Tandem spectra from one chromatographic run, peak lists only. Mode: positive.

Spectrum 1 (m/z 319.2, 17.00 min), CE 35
• 277.2|100
• 278.3|16
• 284.2|67
• 285.1|9
• 301.2|18
• 302.2|26

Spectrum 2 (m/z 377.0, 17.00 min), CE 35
• 197.0|6
• 308.0|100
• 309.2|16
• 310.1|88

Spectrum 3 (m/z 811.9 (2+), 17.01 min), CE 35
• 666.2|15
• 679.9|28
• 680.6|26
• 722.7|12
• 723.7|4
• 727.9|5
• 736.7|100
• 737.6|18
• 787.9|10
• 788.7|11
• 793.2|7
• 994.5|4
• 1065.5|6
• 1066.6|4
• 1164.6|13
• 1165.6|9
• 1166.6|5
• 1221.6|8
• 1222.6|6

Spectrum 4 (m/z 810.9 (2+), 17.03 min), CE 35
• 308.2|5
• 657.6|5
• 666.1|25
• 667.1|5
• 679.9|59
• 680.6|50
• 681.4|6
• 722.7|25
• 723.6|10
• 727.6|10
• 736.4|99
• 737.1|100
• 738.1|8
• 787.9|14
• 788.6|13
• 793.3|14
• 794.9|5
• 994.5|5
• 995.5|6
• 1065.6|10
• 1066.6|8
• 1164.5|32
• 1165.6|25
• 1166.7|6
• 1221.6|14
• 1222.6|9
• 1223.8|5

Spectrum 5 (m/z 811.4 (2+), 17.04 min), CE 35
• 666.2|13
• 679.8|35
• 680.5|32
• 681.5|5
• 722.7|12
• 727.8|5
• 736.7|100
• 737.6|19
• 787.9|8
• 788.6|10
• 793.2|11
• 794.3|5
• 994.4|4
• 1065.5|9
• 1066.6|6
• 1164.6|21
• 1165.6|8
• 1221.7|8
• 1222.6|6

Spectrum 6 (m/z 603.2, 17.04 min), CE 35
• 250.2|14
• 251.2|7
• 297.1|51
• 298.2|9
• 323.2|4
• 394.3|4
• 411.2|98
• 412.3|18
• 429.3|6
• 557.3|5
• 585.3|100
• 586.3|31

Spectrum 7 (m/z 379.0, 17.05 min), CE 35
• 310.0|100
• 311.1|14
• 312.0|26

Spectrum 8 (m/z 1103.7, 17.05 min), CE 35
• 339.3|6
• 485.3|17
• 486.3|13
• 504.2|5
• 536.3|10
• 607.4|11
• 608.3|5
• 632.5|6
• 646.9|7
• 647.5|13
• 648.5|5
• 649.3|4
• 665.3|100
• 666.4|41
• 667.5|8
• 745.5|5
• 891.8|5
• 892.5|11
• 893.4|8
• 1043.4|34
• 1044.5|19
• 1045.5|7
• 1083.6|22
• 1084.6|7

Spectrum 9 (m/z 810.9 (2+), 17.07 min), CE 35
• 666.1|16
• 679.8|32
• 680.5|34
• 722.4|10
• 723.2|13
• 727.6|5
• 736.6|100
• 737.5|19
• 787.9|13
• 788.5|15
• 793.6|8
• 994.5|4
• 1065.6|8
• 1066.4|5
• 1164.6|21
• 1165.6|13
• 1221.6|7

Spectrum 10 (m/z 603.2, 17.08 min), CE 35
• 250.2|16
• 251.2|7
• 297.2|47
• 298.2|7
• 323.1|8
• 394.2|6
• 411.2|100
• 412.3|19
• 429.3|7
• 557.3|7
• 585.3|88
• 586.3|39

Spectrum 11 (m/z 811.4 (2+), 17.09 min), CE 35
• 666.1|18
• 667.1|7
• 680.2|49
• 680.9|8
• 681.6|6
• 722.6|13
• 727.6|4
• 736.7|100
• 737.5|18
• 788.2|15
• 789.1|4
• 793.2|8
• 994.5|6
• 1065.5|7
• 1066.5|5
• 1164.6|18
• 1165.6|11
• 1166.6|4
• 1221.6|6
• 1222.7|5

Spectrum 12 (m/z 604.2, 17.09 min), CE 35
• 249.3|6
• 250.1|11
• 251.1|7
• 297.1|39
• 298.2|8
• 323.2|10
• 394.2|4
• 411.2|98
• 412.2|23
• 429.1|6
• 557.3|8
• 585.2|100
• 586.3|34
• 587.3|11

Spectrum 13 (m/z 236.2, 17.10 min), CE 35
• 86.1|100
• 87.1|7

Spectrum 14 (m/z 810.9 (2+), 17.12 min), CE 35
• 308.3|5
• 666.1|28
• 667.1|5
• 679.9|67
• 680.5|57
• 681.6|6
• 722.6|28
• 723.5|5
• 727.7|11
• 728.6|5
• 736.4|96
• 737.1|100
• 738.1|9
• 788.1|25
• 789.1|7
• 792.8|4
• 793.8|12
• 994.6|9
• 995.5|6
• 1065.5|13
• 1066.5|9
• 1164.6|35
• 1165.6|23
• 1166.6|6
• 1221.6|14
• 1222.8|8

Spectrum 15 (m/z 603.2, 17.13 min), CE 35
• 250.2|9
• 297.2|35
• 298.3|5
• 323.2|25
• 324.3|5
• 341.0|10
• 411.2|77
• 412.3|15
• 429.3|13
• 557.3|21
• 558.4|4
• 585.3|100
• 586.3|46
• 587.3|9

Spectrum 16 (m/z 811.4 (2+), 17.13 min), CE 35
• 665.8|10
• 666.7|10
• 680.1|60
• 681.1|16
• 722.4|7
• 723.1|8
• 728.0|7
• 736.6|100
• 737.5|20
• 788.1|15
• 789.2|5
• 793.4|6
• 994.7|5
• 1065.6|9
• 1164.6|20
• 1165.6|13
• 1221.6|5
• 1222.5|6

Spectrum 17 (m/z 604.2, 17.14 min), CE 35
• 250.2|9
• 251.2|6
• 295.1|8
• 297.1|29
• 298.1|6
• 323.1|37
• 324.2|10
• 341.2|13
• 411.2|54
• 412.2|15
• 429.2|17
• 557.3|22
• 558.3|7
• 585.3|100
• 586.3|48
• 587.4|10

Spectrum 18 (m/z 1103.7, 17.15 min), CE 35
• 339.5|4
• 485.3|8
• 486.3|12
• 504.3|5
• 598.4|6
• 607.4|11
• 632.4|4
• 647.4|28
• 648.2|9
• 665.3|100
• 666.4|33
• 667.5|15
• 834.5|5
• 892.5|13
• 893.3|8
• 1043.5|42
• 1044.4|18
• 1083.8|20
• 1084.8|11
• 1085.7|5

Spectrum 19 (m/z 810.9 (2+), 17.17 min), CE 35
• 538.2|4
• 666.1|29
• 667.1|6
• 671.2|5
• 680.1|100
• 681.1|22
• 722.6|29
• 723.5|5
• 727.7|8
• 736.3|97
• 737.1|100
• 738.1|9
• 787.9|17
• 788.6|19
• 792.9|5
• 793.5|13
• 994.5|8
• 995.6|6
• 1065.6|14
• 1066.6|7
• 1164.5|31
• 1165.6|21
• 1166.6|5
• 1221.7|14
• 1222.6|9

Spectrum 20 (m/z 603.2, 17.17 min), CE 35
• 250.2|9
• 251.2|6
• 295.2|9
• 296.1|4
• 297.2|21
• 323.1|68
• 324.2|13
• 341.1|21
• 342.3|5
• 353.1|4
• 411.3|47
• 412.3|8
• 429.3|19
• 430.3|4
• 469.1|5
• 544.3|6
• 557.3|41
• 558.2|7
• 568.3|4
• 583.5|5
• 584.6|9
• 585.2|100
• 586.2|82
• 587.4|14

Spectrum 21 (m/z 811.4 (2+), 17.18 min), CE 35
• 308.3|6
• 666.1|28
• 667.2|6
• 671.6|5
• 679.9|61
• 680.6|60
• 681.5|7
• 722.7|27
• 723.6|9
• 727.7|8
• 736.4|100
• 737.0|93
• 738.0|8
• 788.2|23
• 789.1|11
• 793.2|10
• 794.0|12
• 994.6|7
• 1065.5|13
• 1066.6|8
• 1164.5|33
• 1165.5|19
• 1166.6|6
• 1221.7|16
• 1222.6|8

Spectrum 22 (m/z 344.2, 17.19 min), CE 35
• 327.2|100
• 328.2|8

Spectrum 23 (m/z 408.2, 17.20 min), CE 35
• 162.1|12
• 259.2|33
• 260.3|26
• 261.4|17
• 262.1|45
• 263.1|5
• 279.2|100
• 280.2|12
• 333.3|17
• 360.3|7
• 388.1|5
• 389.3|5
• 390.3|4

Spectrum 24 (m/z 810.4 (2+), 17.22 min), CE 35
• 665.9|11
• 666.5|9
• 680.1|60
• 681.0|11
• 722.4|12
• 723.0|10
• 727.7|6
• 736.7|100
• 737.5|12
• 738.1|6
• 788.2|16
• 793.2|8
• 794.0|5
• 994.5|6
• 1065.5|6
• 1066.6|4
• 1164.6|21
• 1165.5|13
• 1166.6|4
• 1221.6|10
• 1222.6|7

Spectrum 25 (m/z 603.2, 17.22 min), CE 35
• 187.2|5
• 250.2|7
• 295.2|4
• 297.1|14
• 323.2|50
• 324.1|9
• 338.3|6
• 339.3|8
• 341.1|13
• 353.2|4
• 409.5|6
• 411.2|39
• 412.3|11
• 429.3|13
• 469.1|8
• 497.0|6
• 506.9|7
• 507.8|4
• 544.4|4
• 557.3|31
• 558.3|9
• 583.2|7
• 585.3|100
• 586.4|56
• 587.4|17
• 592.5|5

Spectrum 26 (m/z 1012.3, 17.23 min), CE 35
• 321.1|7
• 353.4|9
• 363.0|7
• 379.2|13
• 397.1|10
• 525.0|13
• 530.0|12
• 532.4|8
• 571.1|14
• 588.2|32
• 616.2|36
• 617.1|7
• 673.3|39
• 674.2|24
• 691.1|68
• 692.2|30
• 699.6|25
• 700.4|15
• 701.2|11
• 702.2|7
• 717.2|100
• 718.2|35
• 745.1|70
• 746.1|8
• 757.2|7
• 762.0|9
• 776.1|9
• 812.0|7
• 820.1|9
• 883.0|15
• 883.6|10
• 884.3|7
• 937.3|37
• 938.5|11
• 994.2|16
• 995.0|15

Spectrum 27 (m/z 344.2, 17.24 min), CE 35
• 327.2|100
• 328.3|8

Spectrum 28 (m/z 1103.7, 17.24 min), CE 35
• 339.2|5
• 485.4|18
• 486.4|11
• 607.3|13
• 647.4|22
• 648.5|8
• 665.4|100
• 666.3|38
• 667.5|9
• 834.5|5
• 892.3|15
• 893.4|7
• 1043.4|31
• 1044.6|17
• 1045.4|6
• 1083.6|22
• 1084.6|17
• 1085.8|5

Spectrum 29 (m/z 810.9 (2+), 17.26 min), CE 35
• 665.9|14
• 666.8|8
• 680.1|64
• 681.1|10
• 722.4|10
• 723.0|10
• 727.6|5
• 736.6|100
• 737.5|23
• 787.9|9
• 788.8|7
• 793.6|9
• 994.5|7
• 1065.6|13
• 1164.5|21
• 1165.6|10
• 1221.6|8
• 1222.7|5

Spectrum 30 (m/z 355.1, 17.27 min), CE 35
• 163.1|100
• 193.1|5

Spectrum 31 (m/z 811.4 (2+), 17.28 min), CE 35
• 538.4|4
• 666.1|22
• 667.0|5
• 680.1|80
• 681.2|18
• 722.6|26
• 723.6|6
• 727.3|5
• 728.1|4
• 736.4|100
• 737.1|80
• 738.1|9
• 787.9|12
• 788.6|14
• 793.2|7
• 793.9|4
• 994.5|7
• 1065.5|14
• 1066.6|4
• 1164.6|26
• 1165.6|16
• 1166.5|4
• 1221.6|9
• 1222.6|8

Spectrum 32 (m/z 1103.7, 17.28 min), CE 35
• 339.2|9
• 485.3|13
• 486.3|15
• 607.0|5
• 632.2|5
• 647.3|30
• 648.4|10
• 665.3|100
• 666.3|32
• 667.1|8
• 745.6|5
• 859.5|5
• 891.7|5
• 892.5|10
• 893.3|6
• 988.6|4
• 1043.4|48
• 1044.5|20
• 1045.4|7
• 1083.7|22
• 1084.7|21
• 1085.8|4

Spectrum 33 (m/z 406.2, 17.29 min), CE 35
• 259.2|100
• 260.2|15
• 388.3|4

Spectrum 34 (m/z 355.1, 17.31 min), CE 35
• 163.1|100

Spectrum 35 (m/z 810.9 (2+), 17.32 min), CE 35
• 308.4|5
• 666.0|21
• 666.8|8
• 680.1|100
• 681.2|19
• 722.4|11
• 723.1|9
• 727.8|7
• 736.4|83
• 737.0|63
• 737.6|27
• 788.1|24
• 789.2|5
• 793.2|10
• 794.1|6
• 994.4|6
• 1065.6|10
• 1066.6|8
• 1164.6|28
• 1165.6|19
• 1166.6|7
• 1221.6|11
• 1222.7|8

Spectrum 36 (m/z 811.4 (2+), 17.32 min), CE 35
• 308.3|4
• 665.9|10
• 666.6|10
• 680.2|53
• 681.1|11
• 722.5|9
• 723.3|9
• 736.6|100
• 737.6|32
• 788.2|16
• 793.2|9
• 1065.5|7
• 1066.6|6
• 1164.6|19
• 1165.6|11
• 1166.7|4
• 1221.6|7
• 1222.6|6

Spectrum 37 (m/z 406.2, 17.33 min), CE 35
• 259.2|100
• 260.3|12
• 388.2|4

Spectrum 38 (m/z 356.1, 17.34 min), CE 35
• 163.0|100
• 164.1|8

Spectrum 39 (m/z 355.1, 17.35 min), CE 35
• 163.0|100

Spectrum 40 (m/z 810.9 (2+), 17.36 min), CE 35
• 308.3|4
• 666.1|22
• 667.1|5
• 680.1|62
• 681.1|13
• 722.4|10
• 723.1|14
• 727.7|8
• 736.6|100
• 737.5|28
• 788.1|16
• 789.0|5
• 793.1|10
• 794.2|4
• 994.5|6
• 1065.5|8
• 1066.6|4
• 1164.5|19
• 1165.6|14
• 1221.7|8
• 1222.6|7

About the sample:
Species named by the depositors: Solanum melongena
Acquired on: LTQ-FT (Thermo Fisher Scientific)
Run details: cultivar: Senryounigou; organism: Solanum melongena; tissue: flesh of fruit
Project: Comparison of metabolites among eggplant fruit tissues
